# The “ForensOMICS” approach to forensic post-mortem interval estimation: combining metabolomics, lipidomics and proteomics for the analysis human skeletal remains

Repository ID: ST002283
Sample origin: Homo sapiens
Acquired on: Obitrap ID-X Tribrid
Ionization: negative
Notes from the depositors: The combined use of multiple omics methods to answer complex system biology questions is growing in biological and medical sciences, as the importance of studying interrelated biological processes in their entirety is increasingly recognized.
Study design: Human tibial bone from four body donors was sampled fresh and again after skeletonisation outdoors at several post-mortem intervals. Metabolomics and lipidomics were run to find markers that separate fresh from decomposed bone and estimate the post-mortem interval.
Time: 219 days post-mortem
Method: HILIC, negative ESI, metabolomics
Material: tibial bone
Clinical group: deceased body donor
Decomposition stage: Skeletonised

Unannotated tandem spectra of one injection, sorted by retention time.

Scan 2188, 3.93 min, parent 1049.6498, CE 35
strong (>30%): 959.617 1003.644
medium (5-30%): 418.209 691.343
weak (<5%): 101.080 125.956 190.219 203.901 265.133 313.159 550.266 593.390 759.599 941.599 1045.265

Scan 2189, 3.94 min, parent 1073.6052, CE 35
strong (>30%): 1037.628
medium (5-30%): 129.110 130.900 152.092 173.075 197.135 203.081 213.100 238.921 332.141 379.804 536.250 689.519 714.844 824.670 993.599
weak (<5%): 102.856 109.940 110.073

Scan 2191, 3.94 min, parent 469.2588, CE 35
strong (>30%): 333.072 411.315 423.121
medium (5-30%): 86.008 90.998 94.072 416.724

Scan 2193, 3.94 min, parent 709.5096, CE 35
strong (>30%): 663.509
medium (5-30%): 116.072 168.114 397.246 434.376 452.387 482.398
weak (<5%): 126.056 130.087 171.151 186.125 198.125 215.140 282.281 284.235 351.302 353.256 434.341 464.388 502.439 589.509 663.410

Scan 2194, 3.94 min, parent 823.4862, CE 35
strong (>30%): 100.933 115.920 158.974
medium (5-30%): 619.477
weak (<5%): 93.875 97.919 99.925 122.100 122.105 122.978 411.452 495.405

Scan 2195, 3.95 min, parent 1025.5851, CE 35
strong (>30%): 989.607
medium (5-30%): 1025.579
weak (<5%): 109.956 109.959 122.113 130.062 160.087 168.195 222.210 224.960 365.158 385.354 451.168 493.257 528.376 554.240 657.437 697.334 822.514

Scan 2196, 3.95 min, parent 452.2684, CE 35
strong (>30%): 338.349 384.355
medium (5-30%): 66.998 113.943 136.105 160.205 261.900 363.202

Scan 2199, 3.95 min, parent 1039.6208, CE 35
strong (>30%): 959.617 1003.644
medium (5-30%): 418.206 550.265 691.344 1039.619
weak (<5%): 164.071 172.108 186.124 203.081 212.105 214.118 257.873 305.666 325.963 481.247 536.249 619.832 735.368 929.609 941.608 985.634

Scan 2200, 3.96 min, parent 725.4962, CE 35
strong (>30%): 478.403 689.525 725.502
medium (5-30%): 116.072 168.114 377.319 397.246 460.392 508.413
weak (<5%): 105.970 166.958 186.125 193.175 215.140 251.823 284.233 308.296 498.350 679.531

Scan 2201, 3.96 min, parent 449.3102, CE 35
strong (>30%): 337.346 383.351
weak (<5%): 71.074 96.002 113.108 143.173 145.192

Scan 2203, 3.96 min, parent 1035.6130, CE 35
strong (>30%): 989.607
medium (5-30%): 657.436 697.332 822.513
weak (<5%): 109.955 109.960 130.061 162.055 201.123 236.103 242.117 259.118 365.160 365.314 407.171 422.336 425.181 510.365 528.378 554.238 860.553 883.568

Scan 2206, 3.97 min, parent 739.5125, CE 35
strong (>30%): 122.138 131.891 170.894 180.037 216.985 229.086 309.842 402.144 463.218 704.537
medium (5-30%): 100.933 109.125 135.120

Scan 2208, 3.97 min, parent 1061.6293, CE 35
strong (>30%): 1015.623
weak (<5%): 112.847 112.850 130.061 162.055 201.123 236.103 365.160 418.206 425.181 432.858 554.238 554.393 578.720 677.520 683.450 697.334 848.528 886.574 943.053 971.621 1053.496

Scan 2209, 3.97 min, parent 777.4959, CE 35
strong (>30%): 112.985
medium (5-30%): 122.075 126.156 183.049 207.266 213.242 241.207 258.901 264.906 407.930 431.192 442.895 448.260 559.280 773.826

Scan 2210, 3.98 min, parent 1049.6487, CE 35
strong (>30%): 1016.635
medium (5-30%): 187.830 252.807 321.051 328.729 336.719 346.767 400.288 549.540 685.017 972.625 989.607
weak (<5%): 112.958 122.124

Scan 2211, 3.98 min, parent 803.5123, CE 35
strong (>30%): 112.985
medium (5-30%): 92.938 98.080 124.885 133.899 138.842 139.006 155.084 180.805 249.792 270.247 395.297 489.571 758.479

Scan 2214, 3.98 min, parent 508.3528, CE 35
strong (>30%): 78.958 140.011
medium (5-30%): 258.986 287.699 302.744 415.035 421.802 499.703

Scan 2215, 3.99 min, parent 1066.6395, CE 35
strong (>30%): 959.615 986.634 1003.646 1030.663
medium (5-30%): 115.841 124.027 136.137 137.085 145.901 149.978 182.806 232.052 419.920 458.237 517.176 536.251 588.526 884.788 915.706

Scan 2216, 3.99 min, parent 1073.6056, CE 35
strong (>30%): 224.026 280.790 576.262 621.058 1037.626

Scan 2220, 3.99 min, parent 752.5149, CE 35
strong (>30%): 101.138 103.122 103.126 105.100 112.088 122.104 158.152 180.847 218.913 369.277 537.427 551.768 605.318 637.466 650.906 704.704 732.103 741.835 752.511
medium (5-30%): 95.924 96.855

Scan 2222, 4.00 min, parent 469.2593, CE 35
strong (>30%): 112.985 248.959 333.072 387.768 423.121

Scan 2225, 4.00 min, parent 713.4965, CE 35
strong (>30%): 678.528
medium (5-30%): 168.114 186.125 412.265 434.376 435.380 452.387 453.391 483.401
weak (<5%): 116.072 122.050 145.895 185.166 229.156 282.280 283.283 351.302 411.262 440.420 482.398 551.762 656.897

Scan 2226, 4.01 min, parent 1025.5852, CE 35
strong (>30%): 989.608
medium (5-30%): 136.876 144.190 273.764 413.280 473.735 587.024 617.218 657.437 756.176 792.265 817.645 822.512 1025.583
weak (<5%): 103.878

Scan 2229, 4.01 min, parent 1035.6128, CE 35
strong (>30%): 989.607
weak (<5%): 109.960 130.061 154.189 186.118 236.103 331.894 365.160 410.140 422.338 425.180 528.379 540.791 554.238 657.438 697.332 731.687 822.512 836.267 860.551 989.488 989.729

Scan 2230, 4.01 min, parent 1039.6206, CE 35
strong (>30%): 959.616 1003.644
medium (5-30%): 418.209 432.223 536.250 948.845
weak (<5%): 103.043 108.001 109.122 113.910 122.115 180.936 199.941 220.923 223.088 242.018 357.116 473.480 536.503 608.820 632.398 955.568

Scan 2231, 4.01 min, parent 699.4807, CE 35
strong (>30%): 452.388 663.509 699.486
medium (5-30%): 120.916 168.114 173.095 204.922 349.739 397.247 434.376 440.673 482.396 609.236

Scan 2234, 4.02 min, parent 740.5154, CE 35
strong (>30%): 677.519 740.515
medium (5-30%): 180.888 184.909 186.124 194.237 215.160 350.885 365.036 395.744 400.892 447.374 452.382 604.457 704.536
weak (<5%): 84.036 100.885 100.969 104.030 115.126 122.109

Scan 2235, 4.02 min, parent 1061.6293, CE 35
strong (>30%): 1015.623
medium (5-30%): 383.351 452.384 677.519 697.331 848.528
weak (<5%): 112.846 160.067 162.055 198.948 264.862 334.928 434.371 554.395 683.450 791.225 944.465

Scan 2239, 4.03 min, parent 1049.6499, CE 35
strong (>30%): 959.620 1003.643
medium (5-30%): 101.037 154.003 191.862 266.726 278.276 313.029 394.939 416.504 564.598 599.214

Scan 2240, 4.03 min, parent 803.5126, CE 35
strong (>30%): 112.985 122.065 152.855 190.236 228.209 284.312 382.940 462.454 463.753 632.141
medium (5-30%): 89.081

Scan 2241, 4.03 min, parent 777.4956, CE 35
strong (>30%): 98.935 112.105 112.936 112.985 136.951 140.023 185.123 193.941 206.949 338.242 419.403 476.851

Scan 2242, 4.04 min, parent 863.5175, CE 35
strong (>30%): 100.933 115.920 158.974 237.100 317.699 338.834 497.399 552.958 721.352 782.063
medium (5-30%): 127.157 131.890

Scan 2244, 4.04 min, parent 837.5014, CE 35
strong (>30%): 100.933 115.920 158.975
weak (<5%): 99.925 116.928 761.449

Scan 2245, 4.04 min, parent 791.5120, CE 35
strong (>30%): 112.985
medium (5-30%): 677.520 791.508
weak (<5%): 202.074 259.812 261.844 414.325 434.372 447.054 452.383 560.646

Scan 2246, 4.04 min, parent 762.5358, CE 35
strong (>30%): 434.372 452.383 677.519
medium (5-30%): 168.113 411.258 482.394
weak (<5%): 116.071 130.086 151.087 185.164 186.123 229.154 252.225 263.212 282.278 298.247 351.299 396.349 414.796 421.278 480.931

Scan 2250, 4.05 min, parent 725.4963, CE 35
strong (>30%): 679.531
medium (5-30%): 130.087 434.377 435.380 436.383 452.387 453.390 454.393 484.404 678.526
weak (<5%): 116.072 168.114 185.166 186.125 412.265 413.267 482.397 483.400 677.525 679.430 689.525 725.502

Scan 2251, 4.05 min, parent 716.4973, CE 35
strong (>30%): 678.528 716.503
medium (5-30%): 130.087 168.114 434.377 435.380 452.387 453.390 483.401 680.533
weak (<5%): 116.072 186.125 198.125 282.281 283.284 298.249 299.253 383.353 384.356 411.262 412.265 482.397

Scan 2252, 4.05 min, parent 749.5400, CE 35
strong (>30%): 196.791 477.492 504.078 559.586 706.542
medium (5-30%): 102.891 119.076

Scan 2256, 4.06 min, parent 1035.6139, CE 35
strong (>30%): 989.608
medium (5-30%): 119.072 120.025 122.047 206.923 212.147 269.826 411.443 803.899 895.042

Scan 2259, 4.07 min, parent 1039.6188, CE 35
strong (>30%): 959.622 1003.643
medium (5-30%): 101.056 107.846 122.105 122.110 193.227 232.811 277.156 368.122 425.415 558.149 592.804

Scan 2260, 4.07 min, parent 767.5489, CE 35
strong (>30%): 434.373 677.519
medium (5-30%): 130.086 168.113 298.247 411.260 452.383 482.394
weak (<5%): 185.165 186.123 229.154 282.279 322.857 330.893 351.300 372.735 499.916 502.427 588.204 677.741 685.772 736.353

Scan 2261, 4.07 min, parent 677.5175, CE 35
strong (>30%): 434.373 452.384 677.520
medium (5-30%): 130.086 168.113 185.165 186.124 228.154 282.279 298.248 482.394 585.260
weak (<5%): 122.092 264.703 433.093 522.499

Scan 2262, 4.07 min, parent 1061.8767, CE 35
strong (>30%): 383.351 677.520 1015.625
medium (5-30%): 337.346 434.373 452.384 482.394
weak (<5%): 110.108 130.086 154.030 168.113 186.123 210.081 255.135 292.724 295.830 300.674 411.259 677.460

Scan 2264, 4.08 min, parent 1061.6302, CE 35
strong (>30%): 452.384 677.520 1015.624
medium (5-30%): 120.891 153.804 264.053 288.145 325.312 325.358 337.346 383.351 434.374 482.399 756.587
weak (<5%): 102.112 106.895 117.888

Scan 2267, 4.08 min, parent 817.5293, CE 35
strong (>30%): 112.985 139.006
medium (5-30%): 87.952 96.959 112.920 183.845 282.126 313.354 390.711 703.536
weak (<5%): 92.123

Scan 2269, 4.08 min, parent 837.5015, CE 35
strong (>30%): 100.933 115.920 158.975
weak (<5%): 99.925 116.928 185.195 286.339 314.192 480.125 733.618 761.454

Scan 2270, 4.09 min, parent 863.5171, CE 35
strong (>30%): 100.933 115.920 158.975
medium (5-30%): 115.924 293.194 337.414 340.867 359.680 414.117 675.623
weak (<5%): 96.100 97.861 105.124 123.059

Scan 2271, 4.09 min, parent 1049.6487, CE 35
strong (>30%): 101.892 122.096 153.940 167.046 185.937 307.009 430.342 564.400 784.888 810.729 959.628 1003.648

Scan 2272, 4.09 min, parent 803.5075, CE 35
strong (>30%): 95.107 114.946 297.141 382.669 389.955

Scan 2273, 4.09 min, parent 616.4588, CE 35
strong (>30%): 480.295 616.459
medium (5-30%): 350.235 375.237 462.285 570.345
weak (<5%): 79.957 97.957 99.106 330.373 351.079 462.455 493.782

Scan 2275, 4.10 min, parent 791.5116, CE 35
strong (>30%): 112.985
medium (5-30%): 677.520 791.508
weak (<5%): 122.113 434.373 452.383 474.364 703.540

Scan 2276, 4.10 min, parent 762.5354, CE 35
strong (>30%): 434.372 677.519
medium (5-30%): 130.086 411.259 452.383 482.394
weak (<5%): 140.070 168.113 185.165 186.123 211.143 229.154 282.278 298.248 351.299 367.268 500.480 502.435 603.518 645.628

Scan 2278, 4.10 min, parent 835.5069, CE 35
strong (>30%): 98.938 113.925 156.980
medium (5-30%): 98.941 103.975 138.873 151.182 159.066 177.173 177.993 214.203 219.961 226.005 477.276 482.088 518.160 622.464

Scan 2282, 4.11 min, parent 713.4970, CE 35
strong (>30%): 434.376 452.387 677.525 679.531
medium (5-30%): 130.087 168.115 186.125 411.262 435.380 436.383 453.390 454.393 482.398
weak (<5%): 185.166 229.156 282.281 298.251 351.303 383.354 464.388 484.404 603.524

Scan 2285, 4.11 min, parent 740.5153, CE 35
strong (>30%): 704.537 740.514
medium (5-30%): 168.113 186.123 411.258 412.262 460.388 461.392 478.399 479.402 509.412 677.519
weak (<5%): 116.071 130.087 181.097 298.249 378.320 434.373 452.383 508.411 630.538 704.466

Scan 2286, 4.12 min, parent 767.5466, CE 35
strong (>30%): 434.373 452.384 677.520
medium (5-30%): 130.086 411.259 482.394
weak (<5%): 89.024 95.061 129.849 182.998 185.164 186.123 208.102 237.898 439.968 704.539 705.225 732.446

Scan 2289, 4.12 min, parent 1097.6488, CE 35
strong (>30%): 1007.618 1051.641
medium (5-30%): 108.887 141.981 329.893 426.193 453.068 550.259 558.843 629.936

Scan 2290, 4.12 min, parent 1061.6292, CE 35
strong (>30%): 383.351 677.519 1015.626
medium (5-30%): 133.862 327.949 337.344 340.103 343.370 372.145 434.373 452.385

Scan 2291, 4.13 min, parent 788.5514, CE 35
strong (>30%): 478.399 703.535
medium (5-30%): 116.071 460.389 508.410
weak (<5%): 107.143 113.013 113.147 130.087 186.124 230.986 282.066 311.134 411.260 459.556 589.945 649.864

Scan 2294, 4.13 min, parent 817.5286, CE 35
strong (>30%): 112.985
medium (5-30%): 96.960 122.148 139.006 420.351 703.537 764.865 817.536
weak (<5%): 121.893 121.898 147.854 153.134 163.082 194.242 230.013 318.887 544.417 576.299 594.829 701.600

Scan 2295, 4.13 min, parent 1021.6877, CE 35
strong (>30%): 495.243 888.632 932.657 976.683
medium (5-30%): 127.099 137.091 284.074 342.215 496.246 507.449 833.264 870.619
weak (<5%): 110.972 115.033 120.097

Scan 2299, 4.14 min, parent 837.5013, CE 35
strong (>30%): 100.933 115.920 158.975
weak (<5%): 99.925 116.928 122.068 148.104 156.199 248.059 324.684 465.943 474.979 559.631 720.579

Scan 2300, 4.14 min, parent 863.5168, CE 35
strong (>30%): 100.933 115.920 158.975
weak (<5%): 99.925 110.925 111.003 128.040 137.162 142.909 175.997 193.164 196.135 425.436 526.758
